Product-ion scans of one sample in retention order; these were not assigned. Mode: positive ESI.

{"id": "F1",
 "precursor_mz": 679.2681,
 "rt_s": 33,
 "m_z": [188.065,337.102,338.107,339.095,365.136,366.138,367.148,369.126,383.427,471.062,502.973,510.764,525.790,617.079],
 "I": [24,404,82,26,999,231,41,29,26,29,26,22,25,27]}

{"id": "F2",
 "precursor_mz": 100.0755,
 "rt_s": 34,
 "m_z": [87.006,100.076],
 "I": [78,999]}

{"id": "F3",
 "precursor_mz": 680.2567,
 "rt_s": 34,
 "m_z": [113.154,166.207,243.094,299.062,337.105,338.112,365.138,366.141,367.145,451.177,532.954,550.983,551.146,579.033],
 "I": [38,28,26,22,673,63,999,262,63,23,27,23,31,22]}

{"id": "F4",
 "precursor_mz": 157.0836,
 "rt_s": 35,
 "m_z": [95.087,96.015,97.065,114.967,115.043,124.014,124.041,124.972,125.003,126.040,139.073,142.983,157.082],
 "I": [79,76,68,71,68,100,59,106,47,82,50,76,999]}

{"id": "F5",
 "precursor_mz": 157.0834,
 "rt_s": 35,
 "m_z": [84.045,85.099,111.040,111.059,111.121,123.024,124.975,125.002,133.013,136.931,139.070,145.034,157.082],
 "I": [71,45,48,37,69,58,50,173,37,45,50,65,999]}

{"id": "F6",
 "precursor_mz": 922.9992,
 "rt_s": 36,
 "m_z": [229.919,245.936,247.932,299.924,319.936,321.925,545.963,565.958,566.950,675.981,677.976,678.975,789.990,790.999],
 "I": [110,114,379,123,186,242,122,320,112,126,599,275,999,173]}

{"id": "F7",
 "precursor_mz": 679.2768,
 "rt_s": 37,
 "m_z": [163.074,217.089,243.101,337.107,338.104,355.002,365.132,365.942,366.136,367.143,407.444,526.284,581.354,587.148],
 "I": [45,41,84,599,129,42,999,37,242,77,37,39,39,48]}

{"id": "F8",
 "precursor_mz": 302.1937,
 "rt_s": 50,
 "m_z": [102.091,105.035,123.116,137.061,145.083,185.079,203.074,209.037,215.018,236.071,273.067,289.096,293.180,302.195],
 "I": [314,81,83,49,59,47,73,53,49,53,63,61,49,999]}

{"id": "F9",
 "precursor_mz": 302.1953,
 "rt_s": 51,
 "m_z": [102.096,123.114,139.036,169.001,180.007,183.044,192.981,193.112,195.050,213.119,215.022,221.022,274.095,302.192],
 "I": [154,168,79,76,115,76,76,67,87,93,138,73,79,999]}

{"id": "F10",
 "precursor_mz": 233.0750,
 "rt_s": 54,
 "m_z": [105.035,106.039,107.044,161.083,177.036,181.045,182.909,197.015,199.129,204.104,209.058,210.065,214.954,233.077],
 "I": [67,112,72,60,55,90,62,110,65,72,65,120,60,999]}

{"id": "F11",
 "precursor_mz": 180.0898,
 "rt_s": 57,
 "m_z": [98.990,109.107,118.044,120.044,141.023,143.105,144.064,152.008,153.026,157.976,167.828,171.087,175.975,180.091],
 "I": [59,85,131,69,64,205,113,67,62,67,62,999,62,478]}

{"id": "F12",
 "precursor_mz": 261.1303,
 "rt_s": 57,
 "m_z": [105.032,113.070,125.096,126.986,143.106,168.033,171.089,180.070,180.090,205.162,208.076,217.079,221.047,261.129],
 "I": [60,67,65,51,145,58,148,74,534,65,81,109,56,999]}

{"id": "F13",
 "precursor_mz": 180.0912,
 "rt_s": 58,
 "m_z": [97.970,100.033,118.044,127.052,129.027,138.054,143.110,144.061,151.069,157.969,162.088,165.044,171.085,180.090],
 "I": [54,54,58,60,67,62,73,135,112,86,77,73,999,978]}

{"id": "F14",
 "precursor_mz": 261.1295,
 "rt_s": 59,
 "m_z": [133.063,143.105,161.021,171.085,172.089,180.093,180.847,181.092,200.065,201.006,217.076,218.078,244.058,261.127],
 "I": [51,200,61,488,47,538,58,55,53,50,79,45,53,999]}

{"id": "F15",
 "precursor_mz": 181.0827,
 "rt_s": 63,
 "m_z": [95.047,113.963,121.100,123.040,125.090,131.975,137.057,141.957,153.021,159.851,163.027,170.968,171.086,181.083],
 "I": [73,210,92,75,73,221,67,89,83,102,67,124,113,999]}

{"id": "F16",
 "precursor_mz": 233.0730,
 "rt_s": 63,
 "m_z": [74.931,105.036,106.040,129.053,143.081,148.996,166.946,179.003,180.011,189.064,195.047,209.066,215.011,215.976],
 "I": [182,635,371,155,196,203,223,182,209,216,189,999,209,203]}

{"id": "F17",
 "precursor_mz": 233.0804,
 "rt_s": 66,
 "m_z": [125.093,142.031,160.992,174.085,178.995,187.024,188.085,197.016,202.046,209.063,211.151,215.143,217.066,233.077],
 "I": [49,68,55,49,45,72,38,45,72,78,78,102,36,999]}

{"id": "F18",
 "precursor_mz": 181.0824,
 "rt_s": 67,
 "m_z": [105.037,113.949,115.981,136.075,141.956,146.041,148.058,157.974,159.965,159.994,164.200,171.062,172.948,181.083],
 "I": [20,20,28,21,69,31,29,21,138,17,29,21,17,999]}

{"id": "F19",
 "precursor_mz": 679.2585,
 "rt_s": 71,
 "m_z": [337.104,338.115,362.073,365.135,366.139,417.080,428.521,464.489,474.966,540.696,557.951,580.391,580.710,642.687],
 "I": [487,45,25,999,215,29,26,36,25,26,25,30,36,28]}

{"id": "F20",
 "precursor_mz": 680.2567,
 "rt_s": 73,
 "m_z": [203.095,273.727,337.105,338.106,363.133,365.094,365.135,366.136,366.180,464.988,477.027,531.336,577.208,677.981],
 "I": [31,25,562,126,29,52,999,179,26,36,36,31,38,30]}

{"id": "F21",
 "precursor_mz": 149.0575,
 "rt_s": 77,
 "m_z": [90.946,104.003,105.033,132.002,134.041,141.098,149.059],
 "I": [21,18,383,18,33,21,999]}

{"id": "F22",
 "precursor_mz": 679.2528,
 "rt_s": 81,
 "m_z": [80.948,158.179,197.010,241.041,336.147,337.103,338.108,365.134,366.138,367.144,557.967,561.863,585.095,591.149],
 "I": [31,37,34,37,29,583,189,999,263,33,29,32,29,29]}

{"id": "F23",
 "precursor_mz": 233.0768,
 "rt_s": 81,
 "m_z": [96.050,97.977,102.051,105.032,110.075,168.926,191.023,198.990,200.094,204.966,209.067,214.912,215.020,233.076],
 "I": [27,22,31,54,35,32,22,27,42,45,49,23,108,999]}

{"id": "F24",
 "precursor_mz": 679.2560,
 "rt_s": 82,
 "m_z": [149.064,199.149,337.032,337.101,338.103,339.114,364.949,365.134,366.144,367.144,413.476,468.995,542.414,637.615],
 "I": [36,35,35,593,73,79,40,999,259,110,35,40,36,36]}

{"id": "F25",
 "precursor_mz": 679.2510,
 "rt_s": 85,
 "m_z": [299.033,334.075,337.061,337.104,338.109,345.969,365.136,366.137,367.136,377.006,384.992,387.060,396.857,450.862],
 "I": [31,30,41,645,223,30,999,309,63,28,32,28,43,31]}

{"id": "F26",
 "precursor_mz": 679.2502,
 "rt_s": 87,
 "m_z": [149.067,176.077,207.068,243.086,337.061,337.103,338.104,365.070,365.136,366.140,367.144,383.139,469.162,600.753],
 "I": [32,30,31,34,32,626,98,115,999,287,114,34,32,36]}

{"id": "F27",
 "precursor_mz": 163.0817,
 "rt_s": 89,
 "m_z": [105.034,117.981,119.974,140.040,145.921],
 "I": [999,212,262,323,383]}

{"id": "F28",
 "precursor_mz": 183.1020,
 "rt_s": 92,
 "m_z": [97.061,97.967,113.959,125.058,131.972,137.095,141.958,143.003,147.085,159.970,164.986,165.089,177.890,183.099],
 "I": [179,361,290,535,194,219,350,83,100,416,83,555,120,999]}

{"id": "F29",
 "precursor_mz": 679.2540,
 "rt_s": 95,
 "m_z": [163.084,299.060,337.104,338.111,341.961,365.081,365.137,366.139,367.148,384.337,481.089,564.988,574.301,637.351],
 "I": [30,31,718,108,31,66,999,241,66,28,27,24,26,24]}

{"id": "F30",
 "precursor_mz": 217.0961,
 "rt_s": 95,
 "m_z": [93.066,95.048,105.034,143.067,144.079,145.090,147.071,160.991,183.103,190.965,195.049,197.072,199.855,215.014],
 "I": [92,140,415,86,999,72,112,140,137,69,157,115,74,109]}

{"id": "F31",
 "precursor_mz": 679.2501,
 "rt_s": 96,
 "m_z": [243.099,279.764,291.086,337.104,338.103,364.810,365.135,366.142,388.096,394.857,402.968,457.783,510.866],
 "I": [47,22,25,368,123,22,999,212,27,20,24,24,20]}

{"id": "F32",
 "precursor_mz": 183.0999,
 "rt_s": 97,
 "m_z": [93.072,97.968,113.966,117.976,123.080,125.058,137.096,141.960,159.064,159.967,165.053,165.091,169.050,183.101],
 "I": [137,323,255,106,112,323,303,246,109,455,106,392,112,999]}

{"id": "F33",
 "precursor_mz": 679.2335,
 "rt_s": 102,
 "m_z": [139.036,139.051,160.989,210.026,227.014,243.092,245.083,283.050,337.051,337.103,338.111,365.136,366.140,368.143],
 "I": [26,24,24,22,27,22,23,29,34,354,135,999,258,25]}

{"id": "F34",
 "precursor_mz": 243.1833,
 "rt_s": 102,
 "m_z": [84.050,100.048,102.091,103.093,105.032,123.119,136.110,139.078,147.012,157.063,184.089,189.123,233.077,243.184],
 "I": [35,38,314,38,35,257,41,38,38,42,50,33,53,999]}

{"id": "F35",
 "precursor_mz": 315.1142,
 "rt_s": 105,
 "m_z": [105.034,149.060,150.064],
 "I": [130,999,120]}

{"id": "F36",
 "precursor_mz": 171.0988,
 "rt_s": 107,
 "m_z": [81.034,99.049,122.019,128.072,130.012,136.937,142.057,143.059,147.958,150.016,155.081,159.026,160.080,171.101],
 "I": [59,92,65,71,62,68,202,77,62,62,74,89,101,999]}

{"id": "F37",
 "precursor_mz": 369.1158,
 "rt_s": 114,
 "m_z": [95.082,181.018,185.076,199.106,235.045,235.962,251.043,273.068,277.061,285.921,314.033,357.011,367.145,369.112],
 "I": [67,95,67,65,70,67,104,67,73,81,73,81,196,999]}

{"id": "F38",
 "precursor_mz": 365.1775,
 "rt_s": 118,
 "m_z": [105.033,154.079,169.046,179.052,182.047,193.988,247.101,259.031,259.086,269.967,337.214,347.166,347.205,365.180],
 "I": [188,169,169,162,175,175,182,162,156,156,221,772,279,999]}

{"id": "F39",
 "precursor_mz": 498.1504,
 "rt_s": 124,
 "m_z": [115.036,133.049,153.054,154.056,170.056,185.078,186.084,209.080,227.088,251.123,317.121,337.103,480.045,498.151],
 "I": [210,288,205,118,137,999,156,182,118,168,161,335,125,352]}

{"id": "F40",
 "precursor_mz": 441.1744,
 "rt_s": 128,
 "m_z": [113.023,169.098,176.032,233.077,248.982,288.836,297.061,303.007,308.095,334.102,337.129,417.467,439.161,441.171],
 "I": [66,58,85,85,62,64,83,64,83,74,66,74,95,999]}

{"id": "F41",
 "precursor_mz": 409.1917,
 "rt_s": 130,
 "m_z": [96.046,132.984,150.067,163.022,185.044,225.098,233.078,251.125,271.087,302.183,315.044,365.151,391.191,392.201],
 "I": [294,232,232,375,267,330,330,624,276,294,267,259,999,339]}

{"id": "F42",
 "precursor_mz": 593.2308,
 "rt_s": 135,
 "m_z": [170.094,198.995,279.121,281.136,283.119,283.150,337.105,338.109,356.935,358.970,365.136,392.091,526.605,591.158],
 "I": [42,49,166,129,65,72,999,49,42,42,45,55,49,42]}

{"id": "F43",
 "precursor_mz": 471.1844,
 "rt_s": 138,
 "m_z": [165.056,179.076,185.042,234.087,235.097,241.080,259.071,263.101,280.130,311.098,355.064,380.988,391.722,471.184],
 "I": [80,67,135,120,73,64,107,62,78,62,60,67,64,999]}

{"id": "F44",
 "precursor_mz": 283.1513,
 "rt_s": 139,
 "m_z": [102.091,124.106,143.093,153.087,165.088,199.017,201.039,235.089,243.151,265.141,280.070,281.086,281.140,283.153],
 "I": [36,39,35,35,36,44,63,38,43,109,44,44,58,999]}

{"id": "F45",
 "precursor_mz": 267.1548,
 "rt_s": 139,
 "m_z": [121.103,129.056,131.048,157.062,159.083,160.992,161.096,163.155,188.067,209.117,221.114,222.155,249.111,265.097],
 "I": [130,130,122,126,110,134,130,139,130,151,114,118,999,114]}

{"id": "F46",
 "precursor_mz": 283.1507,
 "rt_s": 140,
 "m_z": [105.033,137.064,141.061,151.149,156.850,174.148,196.990,197.094,243.145,249.910,264.160,265.142,281.133,283.152],
 "I": [47,27,24,24,28,40,24,43,46,25,24,132,139,999]}

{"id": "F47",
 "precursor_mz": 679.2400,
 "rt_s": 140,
 "m_z": [149.075,215.063,337.105,338.108,347.131,365.058,365.137,366.137,367.139,417.103,558.472],
 "I": [22,30,406,178,21,37,999,128,45,29,28]}

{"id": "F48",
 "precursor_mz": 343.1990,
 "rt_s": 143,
 "m_z": [105.033,123.116,131.086,145.048,149.058,162.073,163.075,163.180,164.080,181.049,182.005,202.108,243.148,343.199],
 "I": [210,43,35,36,29,48,999,34,78,39,25,203,73,175]}

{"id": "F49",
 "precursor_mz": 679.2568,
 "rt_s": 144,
 "m_z": [159.070,211.117,258.943,337.106,337.167,338.108,339.109,365.135,366.142,370.235,401.946,467.168,481.755,542.099],
 "I": [28,26,25,546,24,176,28,999,227,26,24,23,26,26]}

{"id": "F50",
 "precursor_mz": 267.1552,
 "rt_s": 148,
 "m_z": [167.065,185.167,207.096,210.029,211.045,231.098,237.813,241.073,245.066,247.089,249.115,249.145,256.944,267.156],
 "I": [19,25,25,20,22,27,26,19,39,21,51,56,19,999]}

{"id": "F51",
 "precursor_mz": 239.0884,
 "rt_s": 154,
 "m_z": [93.071,105.032,106.038,147.080,162.098,182.115,215.066,217.079,218.038,218.060,228.105,230.110,235.085,239.087],
 "I": [40,40,44,49,42,36,37,45,46,46,45,41,58,999]}

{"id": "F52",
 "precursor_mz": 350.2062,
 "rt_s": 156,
 "m_z": [123.113,143.096,145.051,159.067,167.075,202.106,216.124,228.125,243.149,250.155,263.169,320.090,340.675,350.208],
 "I": [126,230,135,126,113,259,175,84,329,365,97,168,93,999]}

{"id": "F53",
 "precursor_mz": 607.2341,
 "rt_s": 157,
 "m_z": [145.051,181.048,267.128,267.155,295.153,337.094,365.128,379.122,444.159,445.194,445.247,446.193,605.219,607.233],
 "I": [72,142,69,118,122,90,266,66,95,93,66,98,999,533]}

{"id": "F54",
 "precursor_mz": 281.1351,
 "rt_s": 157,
 "m_z": [117.054,157.099,160.998,165.086,171.062,189.087,195.026,195.097,211.055,213.131,250.065,251.124,253.101,281.137],
 "I": [36,41,35,70,34,32,36,43,35,46,33,35,45,999]}

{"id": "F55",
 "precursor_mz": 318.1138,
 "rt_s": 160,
 "m_z": [125.099,149.060,150.063,152.046,175.115,176.996,187.067,225.082,243.087,245.085,285.100,287.118,309.114,318.114],
 "I": [260,999,763,160,163,170,163,416,225,260,219,278,264,219]}

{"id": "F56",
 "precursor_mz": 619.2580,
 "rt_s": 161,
 "m_z": [179.076,220.014,305.107,305.139,307.153,308.143,317.133,318.100,337.101,349.106,365.142,417.391,473.199,619.265],
 "I": [110,95,118,103,226,144,95,118,139,121,157,100,134,999]}

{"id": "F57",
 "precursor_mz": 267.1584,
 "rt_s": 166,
 "m_z": [99.042,128.067,141.070,145.067,159.079,161.095,185.126,204.078,231.096,249.110,249.146,250.113,265.139,267.156],
 "I": [17,25,23,13,30,21,15,25,16,243,39,29,13,999]}

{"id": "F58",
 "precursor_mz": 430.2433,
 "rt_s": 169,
 "m_z": [81.072,123.115,136.075,159.065,176.089,216.123,217.125,242.135,267.155,271.072,334.135,339.079,428.185,430.240],
 "I": [71,60,52,83,114,670,217,52,185,52,66,70,62,999]}

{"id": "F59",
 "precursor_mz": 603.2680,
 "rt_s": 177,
 "m_z": [209.048,227.059,228.062,245.069,246.072,263.080,264.085,415.163,416.169,417.178,433.174],
 "I": [59,152,22,295,34,379,47,999,182,42,81]}

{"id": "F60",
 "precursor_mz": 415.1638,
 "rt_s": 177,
 "m_z": [155.026,183.035,189.046,209.051,227.061,243.059,245.068,246.074,263.081,264.084,281.091,337.109,413.212,415.165],
 "I": [43,44,47,112,412,44,922,131,664,200,76,62,44,999]}

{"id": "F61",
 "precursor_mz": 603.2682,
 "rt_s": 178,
 "m_z": [181.051,227.057,245.069,263.082,267.054,281.089,291.116,365.144,415.166,416.164,418.170,440.153,441.134,600.390],
 "I": [96,339,395,408,72,92,67,84,999,200,107,72,63,59]}

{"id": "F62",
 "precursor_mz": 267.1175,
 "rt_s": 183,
 "m_z": [98.983,99.042,102.090,107.047,113.064,123.965,137.057,163.071,163.112,187.059,249.114,249.142,265.140,267.119],
 "I": [145,213,170,259,162,191,174,145,136,183,297,293,327,999]}

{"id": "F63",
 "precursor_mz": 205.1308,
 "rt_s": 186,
 "m_z": [83.060,105.035,163.060,165.115,166.059,172.959,176.933,178.118,185.036,188.793,193.076,194.037,198.016,205.128],
 "I": [80,78,78,310,75,105,73,319,80,80,80,73,71,999]}

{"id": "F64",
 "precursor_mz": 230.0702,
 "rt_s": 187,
 "m_z": [105.033,106.037,149.060,150.064,160.990,163.026,179.001,197.012,207.056,212.096,215.023,216.026,225.062,230.070],
 "I": [564,77,123,154,103,56,214,234,41,38,389,51,106,999]}

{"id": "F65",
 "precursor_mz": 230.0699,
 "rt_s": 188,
 "m_z": [105.034,106.037,145.019,149.059,150.062,160.993,163.028,179.002,181.038,197.012,207.054,215.023,225.064,230.070],
 "I": [603,85,33,172,159,65,87,156,87,269,52,420,80,999]}

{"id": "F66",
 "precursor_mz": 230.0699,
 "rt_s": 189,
 "m_z": [77.038,105.034,106.036,149.060,150.063,160.993,163.027,179.000,181.039,197.012,207.055,215.022,225.065,230.070],
 "I": [48,570,45,198,112,64,86,131,80,192,67,341,62,999]}

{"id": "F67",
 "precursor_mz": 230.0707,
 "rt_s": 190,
 "m_z": [95.051,105.033,106.035,145.018,149.060,150.061,163.028,179.000,197.012,207.054,212.096,215.021,225.061,230.070],
 "I": [47,687,53,47,180,93,100,133,265,64,85,229,80,999]}

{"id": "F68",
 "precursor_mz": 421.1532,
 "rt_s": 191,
 "m_z": [105.035,149.037,149.059,180.993,197.015,209.082,211.068,211.097,212.100,229.071,233.076,247.089,249.075,421.153],
 "I": [146,130,880,134,98,94,169,209,107,142,81,566,94,999]}

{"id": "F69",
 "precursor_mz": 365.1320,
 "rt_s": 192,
 "m_z": [143.040,149.062,198.021,245.067,251.124,285.070,303.158,309.172,311.139,317.039,347.024,363.113,363.189,365.135],
 "I": [24,19,27,19,36,23,20,28,23,26,21,20,40,999]}

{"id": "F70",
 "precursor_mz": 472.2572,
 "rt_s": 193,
 "m_z": [89.057,133.085,149.057,166.091,230.072,232.130,233.076,261.112,263.124,461.274,469.239,469.754,470.250,472.255],
 "I": [66,69,65,65,70,94,196,193,144,91,74,80,97,999]}

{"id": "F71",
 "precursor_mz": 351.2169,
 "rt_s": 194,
 "m_z": [123.042,123.081,167.068,185.084,186.062,189.111,197.008,203.768,317.188,317.230,319.150,333.213,349.196,351.213],
 "I": [64,58,41,44,41,53,87,65,50,38,48,55,77,999]}

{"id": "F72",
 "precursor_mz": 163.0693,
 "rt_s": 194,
 "m_z": [105.035,109.101,110.039,130.979,135.076,139.971,160.072],
 "I": [999,213,198,191,221,236,229]}

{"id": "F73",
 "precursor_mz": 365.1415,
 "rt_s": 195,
 "m_z": [197.014,210.061,251.079,251.124,278.107,287.060,293.144,309.162,313.084,319.139,343.826,345.201,363.129,363.188],
 "I": [253,266,206,999,220,226,326,340,206,240,326,260,206,480]}

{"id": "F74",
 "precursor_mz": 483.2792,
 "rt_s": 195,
 "m_z": [89.058,133.086,144.077,166.090,177.110,188.103,210.118,221.145,232.125,254.145,265.163,275.126,481.264,483.274],
 "I": [667,999,202,387,338,598,180,219,196,185,136,155,152,149]}

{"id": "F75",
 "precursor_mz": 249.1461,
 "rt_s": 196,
 "m_z": [81.072,116.995,119.085,159.119,172.090,172.953,190.083,205.127,222.101,228.090,238.095,242.040,247.075,249.146],
 "I": [64,73,55,66,109,71,52,86,91,57,71,52,84,999]}

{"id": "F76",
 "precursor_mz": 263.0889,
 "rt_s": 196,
 "m_z": [99.082,110.958,118.067,123.045,139.072,151.071,184.094,197.008,224.098,242.089,246.140,254.014,261.114,263.092],
 "I": [102,81,81,81,78,99,90,81,90,141,105,87,81,999]}

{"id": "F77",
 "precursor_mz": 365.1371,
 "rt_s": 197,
 "m_z": [149.056,179.001,181.085,197.016,214.096,215.021,284.096,285.037,285.063,325.120,338.847,363.139,363.172,365.135],
 "I": [20,15,16,15,12,16,12,14,15,12,13,18,31,999]}

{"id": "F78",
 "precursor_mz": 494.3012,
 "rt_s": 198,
 "m_z": [89.059,117.092,124.095,133.085,155.097,156.101,161.058,177.112,183.061,199.125,221.142,249.044,475.205,491.260],
 "I": [747,129,111,999,210,104,139,403,109,277,282,106,104,114]}

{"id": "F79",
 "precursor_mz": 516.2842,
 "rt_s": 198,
 "m_z": [89.064,133.085,177.112,193.161,209.160,210.121,211.169,212.171,305.134,505.797,508.003,513.273,513.800,516.284],
 "I": [68,43,78,61,46,40,331,56,45,64,42,54,45,999]}

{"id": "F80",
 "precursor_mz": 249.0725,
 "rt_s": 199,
 "m_z": [129.050,135.079,163.178,164.044,184.063,185.976,193.033,200.059,201.059,203.110,213.107,215.021,233.046,249.073],
 "I": [999,131,186,169,202,136,153,147,147,197,131,240,218,278]}

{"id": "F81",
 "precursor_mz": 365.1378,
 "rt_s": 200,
 "m_z": [139.113,197.006,199.090,215.024,244.112,251.121,285.054,321.110,338.370,344.703,345.249,347.200,363.178,365.136],
 "I": [13,16,16,16,13,29,14,14,16,16,15,16,29,999]}

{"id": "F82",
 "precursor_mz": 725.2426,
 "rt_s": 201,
 "m_z": [177.985,182.053,277.104,355.676,365.127,377.075,381.106,389.213,435.529,529.211,612.101,695.233,723.257,725.238],
 "I": [46,51,46,72,63,61,64,52,52,57,48,78,87,999]}

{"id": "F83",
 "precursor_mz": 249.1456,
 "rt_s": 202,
 "m_z": [127.111,129.055,179.002,187.075,189.034,191.015,204.097,205.031,209.111,211.024,214.069,215.013,232.093,249.146],
 "I": [111,84,144,141,84,93,84,84,99,84,90,108,81,999]}

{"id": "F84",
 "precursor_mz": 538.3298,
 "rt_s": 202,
 "m_z": [89.061,102.064,133.085,155.101,177.092,177.113,190.122,199.130,233.075,243.155,279.160,325.115,337.108,535.275],
 "I": [823,311,830,197,180,999,180,162,404,214,187,166,353,207]}

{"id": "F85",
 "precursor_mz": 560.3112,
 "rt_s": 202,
 "m_z": [89.058,133.087,177.111,210.115,276.155,277.092,336.082,337.103,549.322,549.812,557.243,557.306,557.819,560.312],
 "I": [44,61,36,36,46,47,36,129,58,73,52,84,76,999]}

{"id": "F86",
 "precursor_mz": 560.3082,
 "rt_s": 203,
 "m_z": [89.058,177.109,188.102,233.073,276.158,337.105,351.120,470.155,549.322,549.831,557.262,557.304,557.833,560.312],
 "I": [74,44,47,36,44,239,44,33,69,36,40,142,106,999]}

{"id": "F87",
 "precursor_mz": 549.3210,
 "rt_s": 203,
 "m_z": [89.058,133.087,188.102,202.061,210.119,232.132,233.077,233.116,337.104,338.109,339.108,366.146,371.078,546.287],
 "I": [85,117,31,26,42,23,126,24,999,190,62,24,22,22]}

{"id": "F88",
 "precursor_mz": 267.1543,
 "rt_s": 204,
 "m_z": [99.043,99.082,121.063,123.087,179.005,180.081,185.063,219.081,222.148,243.091,260.989,262.893,265.110,267.157],
 "I": [55,55,59,83,61,57,68,61,65,55,65,57,70,999]}

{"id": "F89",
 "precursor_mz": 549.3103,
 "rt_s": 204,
 "m_z": [89.059,177.108,209.168,210.121,221.141,233.079,326.141,337.104,338.107,339.111,365.144,526.976],
 "I": [35,28,23,24,24,117,28,999,208,32,37,23]}

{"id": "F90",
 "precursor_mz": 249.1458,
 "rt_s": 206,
 "m_z": [133.047,135.070,163.036,177.093,181.038,181.069,185.033,203.095,207.104,211.072,221.110,225.075,230.117,249.149],
 "I": [41,44,41,50,58,44,39,45,44,64,70,48,44,999]}

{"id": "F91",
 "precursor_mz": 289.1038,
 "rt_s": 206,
 "m_z": [85.099,86.100,99.043,105.033,166.086,174.065,190.079,221.097,231.060,245.236,271.188,278.119,282.898,289.101],
 "I": [80,134,97,90,194,94,90,87,161,84,178,97,84,999]}

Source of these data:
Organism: Homo sapiens
MS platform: maXis
Study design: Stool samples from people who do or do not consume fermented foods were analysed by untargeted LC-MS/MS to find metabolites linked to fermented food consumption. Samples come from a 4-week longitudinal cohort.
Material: feces
Project: Danone fermentation study
